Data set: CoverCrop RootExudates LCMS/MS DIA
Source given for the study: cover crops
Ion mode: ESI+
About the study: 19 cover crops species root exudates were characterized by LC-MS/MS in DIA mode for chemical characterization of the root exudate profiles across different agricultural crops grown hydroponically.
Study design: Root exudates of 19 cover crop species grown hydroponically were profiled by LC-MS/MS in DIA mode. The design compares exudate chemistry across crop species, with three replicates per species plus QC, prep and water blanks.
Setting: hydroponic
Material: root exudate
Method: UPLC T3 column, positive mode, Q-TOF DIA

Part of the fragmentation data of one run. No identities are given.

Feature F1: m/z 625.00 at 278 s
<pre>
(91.054,346)
(112.113,176)
(121.029,978)
(128.063,189)
(149.024,220)
(161.060,620)
(171.081,235)
(172.077,172)
(178.086,168)
(189.092,304)
(200.071,326)
(217.086,202)
(305.100,183)
(448.277,173)
(465.267,378)
(479.246,514)
(621.383,1000)
(622.387,328)
</pre>

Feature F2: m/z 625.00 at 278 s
<pre>
(91.054,324)
(112.113,156)
(121.029,1000)
(128.062,172)
(149.024,182)
(161.060,605)
(171.081,245)
(172.079,151)
(178.086,161)
(189.091,289)
(200.071,313)
(217.087,212)
(305.101,156)
(408.107,176)
(465.268,337)
(479.247,394)
(621.384,705)
(622.387,223)
</pre>

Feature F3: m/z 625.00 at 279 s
<pre>
(91.055,277)
(121.029,1000)
(128.062,154)
(133.066,136)
(149.024,145)
(161.060,542)
(171.081,253)
(178.087,154)
(189.091,293)
(200.071,230)
(217.087,215)
(231.102,143)
(299.090,144)
(408.106,172)
(465.267,364)
(479.247,242)
(621.384,489)
(622.387,167)
</pre>

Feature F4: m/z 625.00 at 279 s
<pre>
(91.055,296)
(121.029,1000)
(128.062,141)
(149.024,135)
(161.060,549)
(161.096,149)
(171.081,250)
(178.086,157)
(189.092,317)
(200.071,206)
(217.087,216)
(231.103,141)
(299.090,171)
(408.106,187)
(465.268,337)
(479.247,168)
(621.384,465)
(622.387,148)
</pre>

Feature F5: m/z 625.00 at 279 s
<pre>
(91.055,360)
(121.029,1000)
(128.063,158)
(149.024,196)
(161.060,666)
(161.095,137)
(171.081,244)
(178.087,200)
(189.091,296)
(200.071,219)
(217.087,211)
(299.090,150)
(305.100,162)
(408.107,222)
(465.267,347)
(479.247,184)
(621.384,587)
(622.387,198)
</pre>

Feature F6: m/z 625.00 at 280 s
<pre>
(91.055,538)
(121.029,935)
(128.063,175)
(133.065,191)
(135.081,159)
(149.024,387)
(161.060,1000)
(171.081,239)
(178.087,279)
(189.092,287)
(200.071,390)
(217.087,191)
(305.101,329)
(408.106,330)
(465.268,481)
(479.247,250)
(621.385,891)
(622.387,291)
</pre>

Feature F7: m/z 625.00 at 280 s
<pre>
(91.055,544)
(121.029,457)
(133.065,151)
(133.088,129)
(135.081,121)
(149.024,420)
(161.060,1000)
(171.081,123)
(178.087,307)
(189.091,131)
(200.070,444)
(305.100,363)
(408.106,328)
(465.267,566)
(466.273,137)
(479.247,269)
(621.384,810)
(622.387,257)
</pre>

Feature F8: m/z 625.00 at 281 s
<pre>
(89.060,113)
(91.055,588)
(121.029,120)
(133.086,218)
(149.024,317)
(161.060,1000)
(162.063,112)
(177.111,130)
(178.087,296)
(200.071,311)
(305.100,250)
(328.192,138)
(408.106,309)
(465.267,826)
(466.271,166)
(479.247,379)
(621.384,614)
(622.386,191)
</pre>

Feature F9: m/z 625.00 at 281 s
<pre>
(91.055,531)
(133.087,136)
(137.061,114)
(149.024,231)
(161.060,1000)
(177.110,109)
(178.087,309)
(192.139,145)
(200.070,187)
(305.100,171)
(328.191,207)
(408.105,312)
(465.267,681)
(466.271,151)
(479.247,414)
(562.394,125)
(621.384,566)
(622.386,172)
</pre>

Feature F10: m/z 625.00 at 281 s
<pre>
(91.055,489)
(133.067,194)
(137.060,105)
(149.024,137)
(161.060,1000)
(162.063,104)
(178.087,301)
(192.139,142)
(200.070,127)
(224.144,96)
(305.101,103)
(328.192,193)
(408.106,313)
(465.267,434)
(479.246,283)
(562.394,157)
(621.383,333)
(622.386,112)
</pre>

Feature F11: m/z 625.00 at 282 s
<pre>
(91.055,479)
(119.049,87)
(133.066,196)
(137.060,105)
(149.024,103)
(161.060,1000)
(162.063,106)
(178.087,294)
(192.139,148)
(200.070,97)
(328.191,191)
(408.106,324)
(409.109,66)
(465.268,289)
(466.270,62)
(479.247,190)
(562.394,152)
(621.383,155)
</pre>

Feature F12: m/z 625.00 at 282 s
<pre>
(91.055,470)
(119.049,91)
(133.066,197)
(137.060,123)
(149.024,93)
(161.060,1000)
(162.063,112)
(178.086,308)
(192.139,169)
(200.069,108)
(328.191,219)
(370.212,65)
(408.105,314)
(409.109,69)
(465.267,278)
(479.246,151)
(562.393,125)
(621.383,65)
</pre>

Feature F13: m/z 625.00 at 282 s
<pre>
(91.055,464)
(119.049,86)
(133.065,187)
(137.060,126)
(149.023,120)
(161.060,1000)
(162.063,108)
(178.087,314)
(192.139,178)
(200.070,155)
(305.100,85)
(328.191,237)
(340.199,70)
(370.213,76)
(408.106,311)
(465.267,300)
(479.246,132)
(562.393,102)
</pre>

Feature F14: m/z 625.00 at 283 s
<pre>
(91.055,509)
(119.049,92)
(133.065,194)
(137.060,135)
(149.024,222)
(161.060,1000)
(162.063,108)
(178.087,323)
(192.139,195)
(200.071,267)
(305.100,163)
(328.191,243)
(340.199,81)
(370.213,80)
(408.106,310)
(465.267,342)
(479.247,148)
(562.394,121)
</pre>

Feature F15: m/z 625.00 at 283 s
<pre>
(91.055,475)
(133.065,183)
(137.060,122)
(149.024,378)
(161.060,1000)
(177.103,145)
(178.087,303)
(192.139,168)
(200.071,462)
(305.100,322)
(328.191,218)
(337.210,176)
(365.194,124)
(398.176,161)
(408.106,308)
(465.267,362)
(479.247,193)
(562.393,145)
</pre>

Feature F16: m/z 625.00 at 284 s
<pre>
(91.055,552)
(114.092,242)
(133.066,209)
(149.024,710)
(161.060,1000)
(177.103,282)
(178.086,294)
(200.071,938)
(258.113,253)
(305.100,592)
(337.210,466)
(340.193,184)
(365.194,254)
(398.176,443)
(408.105,292)
(465.267,326)
(479.246,265)
(562.394,290)
</pre>

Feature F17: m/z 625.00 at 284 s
<pre>
(91.055,364)
(114.092,278)
(149.024,632)
(161.060,514)
(177.102,203)
(178.087,174)
(184.113,238)
(200.071,1000)
(200.144,219)
(214.123,237)
(258.113,309)
(305.100,490)
(337.210,468)
(340.190,185)
(365.193,254)
(398.176,552)
(456.249,209)
(562.393,412)
</pre>

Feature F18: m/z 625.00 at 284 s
<pre>
(91.055,268)
(114.092,185)
(149.024,464)
(161.061,302)
(172.074,166)
(184.113,279)
(185.119,175)
(200.071,1000)
(200.144,257)
(214.123,312)
(258.113,271)
(296.201,214)
(305.101,374)
(337.210,321)
(365.194,252)
(398.176,406)
(456.250,238)
(562.393,468)
</pre>

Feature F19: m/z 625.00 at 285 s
<pre>
(91.055,177)
(149.024,234)
(161.060,193)
(172.074,142)
(184.113,227)
(185.120,148)
(200.071,1000)
(200.143,197)
(201.074,153)
(214.123,251)
(258.114,144)
(296.201,173)
(305.100,172)
(365.194,227)
(391.127,145)
(398.176,191)
(456.249,160)
(562.394,346)
</pre>

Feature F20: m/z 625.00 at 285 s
<pre>
(91.054,122)
(149.024,105)
(156.081,109)
(161.060,127)
(172.074,122)
(184.113,135)
(185.120,92)
(200.071,1000)
(200.144,122)
(201.073,129)
(214.123,157)
(296.200,108)
(365.193,220)
(391.126,172)
(396.229,89)
(456.250,89)
(509.294,90)
(562.393,225)
</pre>

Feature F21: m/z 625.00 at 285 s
<pre>
(91.055,131)
(149.024,94)
(156.082,110)
(161.061,129)
(172.074,117)
(184.074,83)
(191.071,107)
(200.071,1000)
(201.074,127)
(212.145,84)
(214.124,87)
(365.195,237)
(391.127,232)
(396.230,103)
(442.236,100)
(509.293,121)
(523.273,104)
(562.394,201)
</pre>

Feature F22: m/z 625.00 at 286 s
<pre>
(91.055,174)
(112.113,105)
(149.024,121)
(161.060,163)
(172.074,123)
(184.074,106)
(191.071,191)
(200.071,1000)
(201.075,149)
(279.094,98)
(317.194,113)
(365.194,269)
(391.127,375)
(396.229,196)
(442.236,150)
(509.293,179)
(523.272,157)
(562.393,269)
</pre>

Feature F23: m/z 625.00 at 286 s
<pre>
(91.055,280)
(114.091,158)
(135.081,144)
(149.023,207)
(156.080,154)
(161.060,264)
(172.073,165)
(191.071,322)
(200.071,1000)
(317.193,156)
(365.194,334)
(391.127,632)
(396.229,381)
(442.235,282)
(453.173,175)
(509.293,412)
(523.273,300)
(562.393,450)
</pre>

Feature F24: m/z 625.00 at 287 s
<pre>
(91.054,426)
(133.087,226)
(149.023,225)
(161.060,401)
(163.075,223)
(172.073,221)
(191.071,448)
(200.071,679)
(307.154,227)
(365.194,414)
(391.127,1000)
(392.131,223)
(396.228,462)
(442.234,588)
(443.231,305)
(509.293,871)
(523.272,508)
(562.393,732)
</pre>

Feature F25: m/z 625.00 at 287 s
<pre>
(91.055,339)
(112.113,177)
(133.087,192)
(161.060,294)
(163.075,189)
(191.071,307)
(200.071,222)
(365.193,272)
(391.127,1000)
(392.130,207)
(396.228,227)
(442.235,559)
(443.232,271)
(509.294,661)
(523.273,480)
(562.394,698)
(563.397,207)
(567.298,185)
</pre>

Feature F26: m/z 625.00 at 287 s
<pre>
(91.054,195)
(112.113,117)
(133.086,121)
(161.060,224)
(191.071,173)
(307.153,115)
(365.194,198)
(391.127,1000)
(392.131,211)
(442.235,402)
(443.233,173)
(450.293,136)
(456.250,161)
(509.293,386)
(523.272,385)
(562.394,667)
(563.397,202)
(567.300,115)
</pre>

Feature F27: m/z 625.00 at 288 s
<pre>
(91.054,192)
(114.092,125)
(133.087,167)
(161.060,236)
(191.071,151)
(212.142,116)
(362.191,118)
(365.194,214)
(391.127,1000)
(392.130,211)
(442.234,244)
(443.233,112)
(450.293,205)
(456.249,223)
(509.293,350)
(523.273,442)
(562.394,865)
(563.397,253)
</pre>

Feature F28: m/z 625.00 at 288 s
<pre>
(55.054,263)
(83.086,205)
(89.060,268)
(91.054,345)
(118.065,209)
(133.086,310)
(145.076,250)
(161.061,232)
(362.192,248)
(365.194,278)
(391.127,876)
(392.132,208)
(450.294,262)
(456.250,304)
(509.294,481)
(523.274,466)
(562.396,1000)
(563.399,291)
</pre>

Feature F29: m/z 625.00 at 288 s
<pre>
(91.055,224)
(118.065,323)
(133.086,240)
(145.076,397)
(161.060,149)
(227.155,214)
(247.180,151)
(362.191,176)
(365.194,342)
(391.127,549)
(450.293,322)
(456.249,349)
(509.293,639)
(510.296,142)
(523.272,458)
(525.282,171)
(562.394,1000)
(563.396,293)
</pre>

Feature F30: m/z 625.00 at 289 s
<pre>
(91.055,310)
(118.066,621)
(133.088,217)
(145.076,787)
(191.071,217)
(227.155,443)
(247.180,248)
(365.194,548)
(391.127,328)
(450.294,520)
(456.250,565)
(457.254,174)
(509.294,909)
(510.297,185)
(523.273,534)
(537.253,179)
(562.394,1000)
(563.397,296)
</pre>

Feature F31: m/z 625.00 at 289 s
<pre>
(91.055,291)
(114.092,183)
(118.066,813)
(145.076,1000)
(191.071,193)
(209.201,223)
(227.154,519)
(247.180,259)
(365.193,616)
(450.294,637)
(456.250,638)
(457.252,182)
(478.169,177)
(509.293,920)
(510.297,213)
(523.272,446)
(562.394,750)
(563.396,225)
</pre>

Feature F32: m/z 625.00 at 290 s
<pre>
(91.055,229)
(114.092,163)
(118.066,854)
(145.076,1000)
(191.071,176)
(209.201,250)
(227.155,567)
(247.181,244)
(365.193,525)
(450.294,810)
(451.298,198)
(456.250,645)
(457.252,181)
(478.171,173)
(509.293,862)
(510.297,195)
(523.273,374)
(562.394,490)
</pre>

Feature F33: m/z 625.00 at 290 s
<pre>
(91.055,201)
(114.092,179)
(118.066,847)
(145.076,1000)
(165.091,160)
(209.202,227)
(227.155,539)
(228.159,147)
(247.181,220)
(365.194,457)
(450.294,871)
(451.296,205)
(456.250,566)
(457.253,166)
(509.294,918)
(510.297,214)
(523.273,313)
(562.394,384)
</pre>

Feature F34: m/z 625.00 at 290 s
<pre>
(91.055,177)
(114.092,130)
(118.066,819)
(145.076,1000)
(149.024,133)
(209.202,197)
(227.155,565)
(228.159,147)
(247.181,260)
(365.194,442)
(450.295,710)
(451.297,157)
(456.250,611)
(457.253,177)
(509.294,959)
(510.298,216)
(523.273,326)
(562.395,385)
</pre>

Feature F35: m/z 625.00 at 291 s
<pre>
(91.055,175)
(118.066,844)
(145.076,1000)
(191.071,150)
(209.202,211)
(227.155,561)
(228.159,152)
(247.181,358)
(365.194,582)
(438.239,157)
(450.294,512)
(456.250,869)
(457.253,258)
(509.293,987)
(510.296,214)
(523.273,438)
(562.393,453)
(563.396,139)
</pre>

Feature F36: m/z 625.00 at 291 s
<pre>
(91.055,180)
(118.066,643)
(145.077,817)
(191.071,175)
(209.202,191)
(227.155,445)
(247.181,393)
(256.227,236)
(365.194,682)
(438.239,155)
(450.295,400)
(456.250,1000)
(457.252,273)
(509.294,852)
(510.297,188)
(523.273,502)
(562.394,548)
(563.398,162)
</pre>

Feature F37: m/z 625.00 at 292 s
<pre>
(118.066,448)
(145.076,555)
(191.071,237)
(209.202,217)
(227.155,307)
(238.217,230)
(247.181,346)
(256.227,501)
(365.194,875)
(376.174,193)
(450.293,421)
(456.249,861)
(457.251,244)
(509.293,1000)
(510.297,232)
(523.273,650)
(562.393,781)
(563.396,229)
</pre>

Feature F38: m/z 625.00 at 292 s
<pre>
(91.054,161)
(118.066,163)
(135.081,152)
(145.075,221)
(191.071,212)
(198.149,207)
(238.217,244)
(247.181,180)
(256.228,537)
(307.152,164)
(365.193,771)
(450.294,454)
(456.249,406)
(509.294,1000)
(510.297,226)
(523.273,574)
(562.394,616)
(563.396,176)
</pre>

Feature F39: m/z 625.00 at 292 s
<pre>
(91.055,141)
(114.092,132)
(135.081,122)
(180.139,183)
(191.071,161)
(198.148,261)
(238.216,152)
(256.227,373)
(307.153,146)
(365.194,662)
(366.197,130)
(450.293,479)
(456.249,128)
(509.293,1000)
(510.296,228)
(523.273,442)
(549.361,129)
(562.393,351)
</pre>

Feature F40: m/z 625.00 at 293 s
<pre>
(91.055,127)
(114.092,138)
(170.118,129)
(180.139,210)
(191.071,130)
(198.149,372)
(256.227,205)
(298.237,158)
(307.153,159)
(365.194,801)
(366.197,156)
(450.294,602)
(451.297,147)
(486.358,162)
(509.294,1000)
(510.297,222)
(523.272,381)
(562.391,180)
</pre>

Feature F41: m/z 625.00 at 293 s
<pre>
(112.112,166)
(114.092,157)
(151.123,151)
(180.138,192)
(198.149,430)
(233.201,228)
(297.218,174)
(298.237,156)
(307.152,171)
(365.194,984)
(366.197,192)
(450.294,779)
(451.297,165)
(486.358,472)
(509.294,1000)
(510.296,216)
(523.273,406)
(597.337,177)
</pre>

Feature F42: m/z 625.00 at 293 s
<pre>
(112.113,175)
(114.092,183)
(151.122,193)
(198.149,360)
(233.201,341)
(297.217,201)
(365.194,862)
(366.197,172)
(450.294,1000)
(451.298,237)
(463.325,154)
(486.358,795)
(487.361,248)
(509.293,701)
(510.297,154)
(523.273,366)
(597.337,217)
(623.306,157)
</pre>

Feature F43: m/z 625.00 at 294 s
<pre>
(112.112,116)
(114.092,162)
(151.123,176)
(198.149,166)
(233.202,312)
(238.217,167)
(256.227,172)
(297.218,182)
(365.193,435)
(450.294,1000)
(451.297,224)
(463.325,140)
(486.358,888)
(487.361,282)
(509.293,249)
(523.272,193)
(597.338,190)
(623.308,118)
</pre>

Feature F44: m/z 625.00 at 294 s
<pre>
(114.092,121)
(151.123,141)
(166.123,84)
(169.134,84)
(184.074,83)
(207.066,84)
(233.202,230)
(238.217,208)
(256.228,217)
(297.218,157)
(365.193,213)
(450.294,1000)
(451.297,239)
(463.325,121)
(486.358,955)
(487.362,307)
(575.287,91)
(597.339,130)
</pre>

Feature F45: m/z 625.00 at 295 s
<pre>
(114.092,87)
(147.045,68)
(151.123,113)
(184.074,79)
(233.202,183)
(238.217,241)
(256.228,265)
(297.218,104)
(311.185,66)
(365.194,121)
(384.203,65)
(421.273,69)
(450.294,856)
(451.298,203)
(463.325,90)
(486.358,1000)
(487.361,308)
(597.339,76)
</pre>

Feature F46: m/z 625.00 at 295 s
<pre>
(114.092,77)
(147.045,68)
(151.123,133)
(184.074,104)
(233.202,223)
(238.217,347)
(256.228,379)
(311.184,75)
(365.194,115)
(384.205,97)
(421.273,94)
(450.294,727)
(451.297,181)
(463.325,85)
(486.358,1000)
(487.361,303)
(553.318,74)
(607.312,83)
</pre>

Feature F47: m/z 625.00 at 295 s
<pre>
(69.045,105)
(133.087,129)
(151.123,247)
(161.061,109)
(184.073,134)
(233.201,446)
(238.217,442)
(256.228,543)
(311.185,109)
(365.194,179)
(384.204,208)
(421.273,115)
(450.294,658)
(451.297,155)
(486.358,1000)
(487.361,317)
(553.319,154)
(607.312,150)
</pre>

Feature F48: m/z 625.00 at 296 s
<pre>
(69.045,229)
(133.087,207)
(151.123,621)
(161.060,229)
(184.073,203)
(233.202,1000)
(238.217,445)
(256.227,545)
(365.194,314)
(384.204,361)
(450.293,520)
(486.358,848)
(487.360,257)
(549.362,193)
(553.320,315)
(567.300,198)
(569.311,179)
(607.313,289)
</pre>

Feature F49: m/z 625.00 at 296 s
<pre>
(69.045,221)
(116.107,222)
(151.123,599)
(161.061,207)
(184.073,154)
(233.202,1000)
(234.205,169)
(238.217,172)
(256.228,251)
(365.194,298)
(367.209,170)
(384.204,221)
(450.294,162)
(486.358,336)
(549.363,170)
(553.320,285)
(567.299,230)
(607.314,333)
</pre>

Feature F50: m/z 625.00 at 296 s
<pre>
(69.045,245)
(91.055,166)
(116.107,242)
(151.123,573)
(161.060,202)
(184.074,168)
(207.066,146)
(233.202,1000)
(234.206,167)
(365.194,343)
(367.209,206)
(384.204,142)
(421.111,185)
(549.362,180)
(553.320,296)
(567.299,298)
(607.312,488)
(608.316,183)
</pre>

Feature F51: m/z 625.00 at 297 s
<pre>
(91.054,293)
(114.092,263)
(116.107,286)
(149.024,250)
(151.123,619)
(161.061,246)
(184.074,315)
(233.201,1000)
(279.095,228)
(365.194,568)
(367.208,354)
(421.111,349)
(549.362,232)
(553.318,590)
(567.299,560)
(568.311,238)
(607.312,996)
(608.315,372)
</pre>

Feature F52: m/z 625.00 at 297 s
<pre>
(91.055,346)
(114.092,266)
(149.024,316)
(151.123,377)
(184.074,403)
(186.091,287)
(207.066,301)
(233.201,635)
(302.212,506)
(311.184,261)
(365.193,661)
(367.208,404)
(421.111,392)
(553.319,877)
(567.298,701)
(568.311,359)
(607.312,1000)
(608.315,377)
</pre>

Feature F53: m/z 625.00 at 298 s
<pre>
(91.055,301)
(135.081,227)
(149.024,280)
(184.074,339)
(186.092,338)
(207.066,258)
(233.202,289)
(302.212,978)
(307.153,225)
(311.184,264)
(365.194,613)
(367.209,415)
(421.110,318)
(553.320,1000)
(554.323,235)
(567.299,774)
(568.313,390)
(607.312,601)
</pre>

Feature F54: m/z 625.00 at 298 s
<pre>
(91.054,189)
(135.081,172)
(149.024,200)
(184.074,211)
(186.091,247)
(207.066,205)
(302.212,1000)
(303.215,189)
(311.183,239)
(365.193,381)
(367.209,274)
(421.110,234)
(553.320,841)
(554.323,209)
(567.298,504)
(568.311,235)
(581.278,170)
(607.312,218)
</pre>

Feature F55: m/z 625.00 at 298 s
<pre>
(91.055,164)
(149.024,211)
(184.074,191)
(207.066,203)
(302.212,997)
(303.215,206)
(307.153,167)
(311.184,213)
(361.219,170)
(365.194,367)
(367.209,250)
(421.112,273)
(549.362,187)
(553.320,1000)
(554.322,236)
(567.298,412)
(568.314,188)
(581.279,157)
</pre>

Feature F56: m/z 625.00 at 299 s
<pre>
(91.055,125)
(115.054,118)
(135.080,116)
(149.024,152)
(184.074,136)
(207.066,144)
(279.095,122)
(302.212,497)
(311.184,119)
(365.193,316)
(367.208,170)
(421.111,196)
(450.293,177)
(549.363,144)
(553.319,1000)
(554.322,246)
(567.299,311)
(568.310,134)
</pre>

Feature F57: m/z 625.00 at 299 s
<pre>
(91.055,81)
(114.092,93)
(115.054,78)
(135.081,77)
(149.024,91)
(184.074,95)
(207.066,85)
(302.212,180)
(365.194,260)
(367.208,121)
(421.112,119)
(450.293,196)
(549.363,101)
(553.320,1000)
(554.323,242)
(567.300,237)
(568.312,108)
(581.280,92)
</pre>

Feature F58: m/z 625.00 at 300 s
<pre>
(91.054,81)
(114.092,84)
(135.081,80)
(149.024,93)
(161.060,79)
(184.074,109)
(207.067,70)
(279.097,72)
(365.194,263)
(367.208,109)
(421.111,103)
(450.294,234)
(549.363,109)
(553.319,1000)
(554.323,252)
(567.299,322)
(568.309,121)
(581.278,82)
</pre>

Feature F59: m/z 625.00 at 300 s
<pre>
(91.054,114)
(114.092,118)
(149.024,119)
(161.060,153)
(184.073,157)
(226.158,94)
(279.095,110)
(365.194,351)
(367.208,148)
(421.112,95)
(450.293,455)
(451.297,110)
(549.362,181)
(553.319,1000)
(554.324,239)
(567.299,481)
(568.309,167)
(581.278,117)
</pre>

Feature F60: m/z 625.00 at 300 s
<pre>
(91.054,178)
(114.092,192)
(149.024,201)
(161.060,292)
(184.074,201)
(207.067,144)
(365.193,481)
(367.208,201)
(381.188,148)
(421.112,153)
(450.293,896)
(451.297,224)
(549.362,243)
(553.320,1000)
(554.323,256)
(567.298,591)
(568.309,225)
(581.279,175)
</pre>

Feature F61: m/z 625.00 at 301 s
<pre>
(91.054,227)
(114.092,223)
(149.023,198)
(161.060,362)
(184.074,161)
(229.048,165)
(365.193,439)
(367.208,170)
(406.217,184)
(450.293,1000)
(451.296,221)
(549.362,179)
(553.319,952)
(554.321,219)
(563.378,158)
(567.298,527)
(568.307,171)
(581.278,171)
</pre>

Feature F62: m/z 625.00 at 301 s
<pre>
(91.055,245)
(114.092,170)
(149.024,216)
(161.060,368)
(229.048,169)
(365.194,409)
(367.208,146)
(406.217,217)
(421.111,167)
(450.294,717)
(451.297,159)
(506.191,152)
(553.319,1000)
(554.323,250)
(563.376,174)
(567.298,416)
(568.306,134)
(581.279,133)
</pre>

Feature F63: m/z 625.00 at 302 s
<pre>
(91.054,254)
(114.091,135)
(149.024,223)
(161.060,381)
(178.086,122)
(207.066,162)
(229.048,216)
(365.193,416)
(406.216,224)
(421.110,188)
(450.293,367)
(506.194,116)
(553.319,1000)
(554.322,245)
(563.376,190)
(567.298,381)
(568.306,117)
(581.280,127)
</pre>

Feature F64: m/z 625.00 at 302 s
<pre>
(91.054,257)
(114.092,116)
(149.024,303)
(161.060,392)
(178.086,143)
(184.074,106)
(207.066,200)
(229.048,233)
(365.193,409)
(406.216,275)
(421.111,211)
(450.293,149)
(553.319,1000)
(554.323,245)
(563.377,210)
(567.299,340)
(568.306,106)
(569.309,121)
</pre>

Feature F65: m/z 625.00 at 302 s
<pre>
(91.054,305)
(114.091,121)
(133.087,168)
(149.024,430)
(161.060,478)
(178.086,167)
(207.066,278)
(229.048,284)
(365.193,406)
(406.217,382)
(406.718,135)
(421.111,261)
(553.319,1000)
(554.321,244)
(563.377,355)
(567.298,340)
(568.311,135)
(569.310,158)
</pre>

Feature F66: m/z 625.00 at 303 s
<pre>
(91.054,458)
(121.029,223)
(133.087,208)
(149.023,775)
(161.060,814)
(178.086,261)
(207.065,508)
(229.048,485)
(365.194,580)
(406.217,499)
(421.111,459)
(553.319,1000)
(554.323,234)
(563.378,802)
(564.381,231)
(567.298,495)
(568.316,204)
(569.311,202)
</pre>

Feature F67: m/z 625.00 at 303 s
<pre>
(91.054,523)
(121.029,259)
(133.066,202)
(149.024,973)
(161.060,842)
(178.086,304)
(184.074,192)
(207.066,628)
(229.048,645)
(365.194,520)
(367.208,191)
(406.216,260)
(421.111,612)
(553.320,536)
(563.378,1000)
(564.381,274)
(567.299,412)
(568.315,211)
</pre>

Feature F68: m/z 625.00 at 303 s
<pre>
(91.054,503)
(121.029,253)
(133.065,172)
(149.023,1000)
(161.060,893)
(178.086,311)
(207.065,661)
(229.048,693)
(365.194,435)
(367.208,150)
(408.106,161)
(417.209,154)
(421.111,635)
(486.357,174)
(553.318,170)
(563.377,704)
(564.380,204)
(567.298,205)
</pre>

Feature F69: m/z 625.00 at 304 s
<pre>
(91.055,549)
(121.029,208)
(133.066,199)
(149.024,793)
(161.060,1000)
(162.063,116)
(178.087,366)
(207.066,537)
(229.048,571)
(307.152,113)
(365.193,403)
(367.208,125)
(408.105,183)
(421.111,523)
(486.358,127)
(563.378,490)
(564.380,142)
(597.345,152)
</pre>

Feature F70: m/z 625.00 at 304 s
<pre>
(91.054,532)
(121.029,143)
(133.065,191)
(135.080,109)
(149.024,523)
(161.060,1000)
(162.062,114)
(178.086,375)
(207.066,365)
(229.048,416)
(307.152,102)
(365.193,384)
(367.207,111)
(408.106,211)
(421.110,398)
(563.376,336)
(564.380,105)
(597.344,125)
</pre>

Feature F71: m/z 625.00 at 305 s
<pre>
(91.055,538)
(114.091,93)
(119.049,104)
(133.065,187)
(135.081,107)
(149.023,369)
(161.060,1000)
(162.063,103)
(178.087,361)
(207.066,297)
(229.048,373)
(365.194,378)
(408.106,189)
(421.111,379)
(563.377,429)
(564.380,127)
(597.346,113)
(611.325,107)
</pre>

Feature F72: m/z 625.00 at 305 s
<pre>
(91.054,559)
(112.112,119)
(114.091,118)
(133.065,197)
(135.080,149)
(149.024,384)
(161.060,1000)
(178.086,383)
(207.066,366)
(229.047,444)
(365.193,362)
(408.105,196)
(421.110,509)
(561.307,137)
(563.377,870)
(564.379,243)
(597.344,181)
(611.323,169)
</pre>

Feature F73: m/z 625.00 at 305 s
<pre>
(91.055,275)
(114.091,91)
(133.066,117)
(135.081,107)
(149.024,236)
(161.060,500)
(178.086,187)
(207.066,221)
(229.047,280)
(310.163,96)
(365.193,173)
(421.111,358)
(463.121,94)
(561.307,121)
(563.378,1000)
(564.381,304)
(597.347,171)
(611.324,142)
</pre>

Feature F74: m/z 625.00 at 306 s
<pre>
(91.055,181)
(114.092,97)
(135.081,89)
(149.023,220)
(156.102,84)
(161.060,294)
(178.086,105)
(207.065,187)
(229.048,244)
(365.194,105)
(391.127,113)
(421.111,295)
(463.122,91)
(561.308,132)
(563.378,1000)
(564.380,308)
(597.346,186)
(611.324,140)
</pre>
